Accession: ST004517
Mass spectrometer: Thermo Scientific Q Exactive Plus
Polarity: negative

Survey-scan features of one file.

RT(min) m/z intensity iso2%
2.68 318.0098 2.0e5 -
2.69 161.0456 9.1e5 -
2.69 144.0666 7.4e5 -
2.69 146.9660 3.7e5 -
2.69 375.0905 1.5e5 -
2.69 437.0832 1.3e5 -
2.69 548.1489 1.2e5 22
2.69 474.0731 9.6e4 -
2.69 351.0051 9.3e4 -
2.70 147.0452 5.2e5 -
2.70 281.0990 2.2e5 -
2.71 232.0286 1.6e5 -
2.72 146.9660 3.9e5 -
2.72 102.0560 1.3e5 -
2.72 650.1785 1.3e5 9
2.73 144.0666 8.1e5 -
2.73 96.9696 2.2e5 -
2.73 217.1194 2.1e5 -
2.77 145.0507 1.4e5 -
2.79 633.1883 4.9e5 8
2.79 957.3312 1.4e5 -
2.80 88.9881 7.2e5 -
2.80 326.1246 1.3e5 -
2.82 267.0736 1.5e5 -
2.88 161.0457 1.0e6 -
2.88 253.1308 4.9e5 1
2.88 299.1363 9.3e4 -
2.91 198.9365 5.1e5 -
2.93 244.1304 2.0e5 -
2.98 190.9286 3.4e5 -
3.00 201.1247 2.9e5 -
3.01 88.9880 6.3e5 -
3.02 303.1022 1.1e5 7
3.03 158.0824 4.4e5 -
3.08 131.0350 6.4e5 1
3.13 89.0245 9.7e5 -
3.13 207.9313 2.5e5 -
3.15 309.1094 1.8e5 -
3.17 88.9881 8.1e5 -
3.18 231.1352 1.7e5 -
3.18 225.0882 7.5e5 -
3.20 217.1195 2.0e5 -
3.22 87.0088 1.7e5 -
3.25 328.1515 9.9e4 -
3.28 96.9696 1.9e5 -
3.30 117.0557 3.7e5 -
3.31 244.1304 1.1e5 -
3.34 130.0874 2.7e5 -
3.34 88.9881 6.9e5 -
3.34 227.1039 1.9e5 -
3.39 332.0965 1.1e5 -
3.40 281.0991 1.0e6 2
3.40 437.2140 2.3e5 4
3.40 286.0910 1.1e5 -
3.45 258.1461 4.7e5 1
3.45 235.9263 2.4e5 -
3.48 795.2648 1.2e5 12
3.50 207.0876 9.0e5 -
3.50 187.8612 1.0e5 -
3.51 214.8802 2.6e5 -
3.52 241.8992 2.4e5 12
3.56 329.1833 3.4e5 2
3.58 88.9881 5.9e5 -
3.59 221.0669 1.5e5 -
3.63 201.1246 5.0e5 -
3.64 147.0663 1.1e5 -
3.64 255.0512 6.9e5 2
3.68 272.1618 2.0e5 -
3.70 231.1352 2.2e5 -
3.72 245.0970 9.2e4 -
3.77 227.1403 3.5e5 -
3.77 323.0379 1.1e5 8
3.81 219.0512 1.3e5 -
3.82 227.1040 3.5e5 -
3.82 308.1101 1.0e5 -
3.84 372.1890 2.6e5 -
3.86 953.3369 1.2e5 16
3.87 220.0617 1.1e5 -
3.87 999.3441 1.0e5 -
3.90 259.1302 6.0e5 -
3.90 153.0195 3.5e5 -
4.01 216.0879 1.2e5 -
4.02 357.0764 7.5e5 4
4.02 184.0617 4.4e5 -
4.02 187.0614 1.0e5 -
4.04 791.2698 1.9e5 10
4.05 837.3008 3.0e5 12
4.06 231.1352 3.1e5 -
4.06 229.1559 2.1e5 -
4.07 89.0245 1.0e6 -
4.09 253.1196 5.3e5 -
4.09 366.1056 1.2e5 -
4.11 333.0760 1.1e5 -
4.14 185.0432 1.3e5 -
4.14 216.9806 1.1e5 -
4.14 386.2047 1.1e5 -
4.18 791.2699 1.1e5 13
4.19 145.0507 5.7e5 -
4.19 144.0667 1.4e5 -
4.22 161.0820 6.3e5 -
4.24 176.0388 4.6e5 5
4.26 302.1359 1.2e5 -
4.26 281.0892 1.2e5 -
4.27 230.9970 2.0e5 -
4.28 837.3006 2.3e5 12
4.28 454.1945 9.1e4 -
4.30 329.1832 1.0e5 -
4.31 316.1515 1.1e5 -
4.31 161.0820 9.2e5 -
4.31 251.1040 9.8e4 -
4.35 345.1127 9.3e4 -
4.37 211.0614 1.3e5 -
4.39 471.2574 1.7e5 -
4.41 229.1559 6.3e5 -
4.41 300.1930 1.2e5 -
4.42 254.0672 4.3e5 -
4.42 472.1587 2.1e5 -
4.43 89.0245 1.1e6 -
4.44 302.1359 1.5e5 -
4.44 123.0452 8.4e5 -
4.46 246.0080 9.2e4 -
4.46 227.1040 1.9e5 -
4.47 259.1300 9.4e5 -
4.47 189.0770 1.5e5 -
4.48 221.0932 4.5e5 -
4.48 175.0613 2.7e5 -
4.50 204.0302 7.1e5 2
4.51 183.0299 8.3e5 -
4.51 117.0557 1.7e5 -
4.51 316.1514 1.5e5 -
4.52 271.0702 3.3e5 -
4.52 429.1542 3.1e5 -
4.52 249.0882 2.6e5 -
4.52 116.0505 2.3e5 -
4.52 349.0130 1.5e5 14
4.52 204.0803 1.3e5 -
4.52 665.1816 1.1e5 -
4.52 431.2298 9.3e4 -
4.54 385.1407 2.5e5 -
4.54 643.1492 9.2e4 -
4.54 330.1672 5.3e5 -
4.54 335.1573 1.3e5 -
4.56 272.1618 2.3e5 -
4.56 135.0452 6.8e5 -
4.56 163.0402 6.2e5 -
4.56 385.0906 4.1e5 -
4.56 266.0284 2.9e5 -
4.56 249.0382 2.5e5 -
4.56 409.1981 2.4e5 -
4.56 388.1040 2.3e5 -
4.56 119.0502 1.2e5 -
4.56 244.0464 1.2e5 -
4.56 280.9756 1.0e5 -
4.57 205.0718 2.4e5 -
4.58 208.0616 1.6e5 -
4.59 235.1090 2.5e5 -
4.62 265.0931 3.4e5 -
4.63 221.0682 2.4e5 -
4.63 160.0405 1.6e5 -
4.66 258.0521 1.3e5 -
4.68 279.0988 6.0e5 -
4.68 253.0832 3.0e5 2
4.68 261.0882 9.3e4 -
4.69 324.0232 5.3e5 8
4.69 291.0988 2.0e5 -
4.69 387.0190 1.5e5 7
4.70 116.0717 3.4e5 -
4.70 675.1992 9.8e4 -
4.72 368.0989 1.9e5 -
4.74 791.2696 2.8e5 10
4.75 293.1146 4.8e5 -
4.75 452.2153 1.6e5 -
4.76 222.0773 5.3e5 -
4.76 837.3006 4.3e5 12
4.76 232.0829 9.9e4 -
4.77 373.1730 2.4e5 -
4.78 247.1090 3.3e5 -
4.78 342.1672 1.2e5 -
4.79 249.0883 9.3e4 -
4.80 297.0665 3.5e5 5
4.80 450.1455 1.6e5 -
4.82 229.1560 4.4e5 -
4.84 89.0245 1.0e6 -
4.85 138.0198 3.4e5 -
4.85 94.0298 2.9e5 -
4.86 232.1192 9.3e5 -
4.86 261.0076 3.0e5 4
4.86 241.0721 2.1e5 -
4.86 295.1149 1.7e5 -
4.87 189.0771 1.3e5 -
4.88 188.0355 4.6e5 -
4.88 227.1040 4.0e5 -
4.88 144.0456 1.2e5 -
4.89 329.2084 1.1e5 -
4.90 165.1034 1.6e5 -
4.91 584.3052 1.2e5 -
4.93 216.0878 2.8e5 -
4.95 241.1083 2.7e5 -
4.97 303.0624 1.9e5 -
4.97 112.9856 6.5e5 -
4.97 197.0432 1.0e5 -
4.98 386.1248 2.0e5 -
4.98 466.1720 1.5e5 6
4.99 336.1092 2.5e5 -
4.99 336.1204 1.1e5 -
4.99 384.2142 1.0e5 -
5.00 293.1008 3.1e5 -
5.02 466.0815 1.9e5 -
5.02 293.1510 9.7e4 -
5.03 261.0077 9.7e4 -
5.03 261.1245 9.1e4 -
5.04 137.0245 6.0e5 -
5.08 239.1040 1.4e5 -
5.09 138.0561 4.4e5 -
5.09 255.0514 1.4e5 -
5.09 182.0462 1.1e5 -
5.09 340.1186 9.8e4 -
5.11 524.1825 1.4e5 -
5.12 93.0346 6.1e5 -
5.13 263.1404 1.7e5 -
5.14 369.1779 1.5e5 -
5.15 284.1253 4.1e5 -
5.15 460.2302 2.1e5 -
5.16 293.1144 8.2e5 -
5.16 153.0194 3.4e5 -
5.16 261.1283 1.1e5 -
5.17 245.0126 5.1e5 5
5.17 235.0824 2.1e5 -
5.17 293.1015 1.5e5 -
5.17 488.2362 1.1e5 -
5.19 252.0879 1.0e5 -
5.19 211.0613 9.8e4 -
5.19 514.2518 9.4e4 -
5.20 401.0725 1.0e5 -
5.21 433.1140 1.8e5 -
5.21 206.0553 9.7e4 -
5.24 309.1193 4.0e5 -
5.26 242.9970 1.8e5 -
5.26 206.0557 1.4e5 -
5.27 161.0820 6.3e5 -
5.28 316.1514 1.4e5 -
5.29 243.1715 3.7e5 -
5.29 338.0884 1.1e5 -
5.30 438.1340 1.3e5 -
5.31 305.0782 9.5e4 -
5.33 275.0233 7.2e5 -
5.33 320.0388 2.7e5 -
5.33 207.0439 2.5e5 -
5.33 205.7311 1.0e5 -
5.34 160.0404 6.1e5 -
5.34 435.0808 5.7e5 4
5.34 274.0335 3.9e5 -
5.34 291.0623 3.9e5 -
5.34 242.0227 3.8e5 31
5.34 642.1342 3.7e5 -
5.34 267.0988 3.4e5 -
5.34 305.0702 2.7e5 9
5.34 305.9708 2.6e5 10
5.34 188.0354 1.8e5 -
5.34 304.0228 1.8e5 -
5.34 147.0321 1.5e5 -
5.34 246.0985 1.5e5 -
5.34 429.0938 1.3e5 -
5.34 222.0407 1.3e5 -
5.34 206.3592 1.3e5 -
5.34 489.1262 1.2e5 -
5.34 266.0162 1.0e5 -
5.34 664.1161 1.0e5 -
5.34 467.0179 9.8e4 -
5.34 674.0711 9.4e4 -
5.35 260.1041 1.7e5 -
5.35 291.0238 1.4e5 -
5.35 265.1293 1.0e5 -
5.39 165.0194 6.0e5 -
5.39 188.0930 1.5e5 -
5.39 239.9973 1.3e5 -
5.41 179.0352 1.8e5 -
5.41 239.0563 1.1e5 -
5.41 570.3259 9.1e4 -
5.42 293.1509 7.5e5 1
5.42 190.0512 1.6e5 -
5.43 165.0194 6.7e5 -
5.43 215.0829 1.8e5 -
5.43 253.1085 9.3e4 -
5.43 222.0809 1.5e5 -
5.43 328.1516 1.3e5 -
5.43 137.0609 1.1e5 -
5.44 227.0564 9.3e4 -
5.45 220.0617 4.1e5 -
5.45 201.0771 1.2e5 12
5.46 357.2146 1.8e5 -
5.46 363.1452 1.2e5 -
5.46 431.0834 1.1e5 -
5.47 261.0883 5.0e5 -
5.47 293.1245 2.4e5 -
5.47 273.0077 2.1e5 -
5.48 245.0126 1.5e5 -
5.48 197.0432 1.2e5 -
5.49 151.0401 4.7e5 -
5.50 569.1149 1.0e5 -
5.51 405.2243 7.4e5 3
5.51 131.0714 3.0e5 -
5.51 468.2202 9.9e4 -
5.52 318.1098 1.1e5 -
5.54 344.1829 3.2e5 -
5.54 343.1988 1.0e5 -
5.55 423.2252 1.4e5 -
5.55 263.1404 1.4e5 -
5.56 259.0727 1.2e5 -
5.57 600.3004 9.9e4 -
5.59 159.0664 5.5e5 -
5.59 509.0939 2.0e5 6
5.60 89.0245 1.1e6 -
5.60 243.1716 5.0e5 -
5.60 331.1310 4.4e5 -
5.60 178.0511 1.1e5 -
5.60 336.1092 2.5e5 -
5.60 267.1291 2.2e5 -
5.60 316.1879 1.6e5 -
5.61 399.1046 4.2e5 4
5.61 338.0885 1.2e5 -
5.64 236.0930 3.1e5 -
5.64 203.0927 1.2e5 -
5.64 223.1090 2.6e5 -
5.64 111.0815 9.3e4 -
5.67 261.1246 5.6e5 -
5.67 233.0069 2.5e5 -
5.67 249.9971 1.8e5 -
5.68 146.9661 3.5e5 -
5.69 391.1374 2.5e5 -
5.70 353.1456 2.5e5 6
5.70 297.0859 1.3e5 -
5.70 275.1041 1.2e5 -
5.72 300.1931 1.1e5 -
5.73 211.0615 1.6e5 -
5.73 179.0352 1.0e6 -
5.73 514.1571 3.3e5 5
5.73 440.1830 1.7e5 -
5.73 531.1473 1.6e5 -
5.73 1083.5341 1.1e5 19
5.75 250.1088 2.5e5 -
5.75 224.0567 1.8e5 -
5.76 357.2147 2.2e5 -
5.78 112.9856 7.4e5 -
5.78 336.1092 1.8e5 -
5.80 356.0994 9.0e4 -
5.81 344.1831 2.5e5 -
5.82 264.0915 1.2e5 -
5.83 279.1088 3.2e5 -
5.83 363.1202 2.5e5 -
5.83 315.1930 1.3e5 -
5.84 435.1300 1.3e5 -
5.84 214.8803 9.3e4 -
5.85 325.0728 2.1e5 18
5.86 227.1292 3.6e5 -
5.86 153.0195 1.7e5 -
5.87 475.2399 1.2e5 -
5.89 137.0245 3.6e5 -
5.89 158.0824 2.3e5 -
5.90 401.2408 2.9e5 -
5.90 209.0458 2.5e5 -
5.90 384.2507 1.6e5 -
5.91 89.0245 9.9e5 -
5.91 567.1735 2.1e5 -
5.92 421.1367 7.0e5 3
5.92 438.1268 2.6e5 -
5.92 375.1313 1.4e5 -
5.92 255.0888 1.0e5 -
5.92 341.0676 1.2e5 -
5.93 204.0702 5.0e5 4
5.94 146.9661 3.4e5 -
5.95 112.9857 7.0e5 -
5.95 539.2881 9.4e4 -
5.96 380.1832 1.1e5 -
5.96 301.1772 2.7e5 -
5.98 197.0457 1.9e5 -
5.98 189.1134 9.7e4 -
5.99 112.9856 7.1e5 -
5.99 348.1666 5.0e5 14
5.99 220.0617 3.0e5 -
5.99 331.1765 1.7e5 -
5.99 327.0724 9.2e4 -
6.00 215.0927 1.9e5 -
6.00 855.9216 1.5e5 -
6.01 260.1142 1.1e5 -
6.02 243.1715 9.0e5 -
6.02 175.0977 2.2e5 -
6.02 267.0877 1.7e5 -
6.02 243.0810 1.4e5 -
6.05 160.0406 4.5e5 -
6.05 287.1041 2.4e5 -
6.05 364.1883 1.9e5 -
6.07 463.1362 4.4e5 5
6.07 359.1716 2.7e5 -
6.08 250.0724 1.1e5 -
6.10 397.1718 2.2e5 -
6.10 405.2067 9.7e4 -
6.11 241.1196 2.8e5 -
6.12 280.1192 5.2e5 -
6.12 343.1149 1.2e5 -
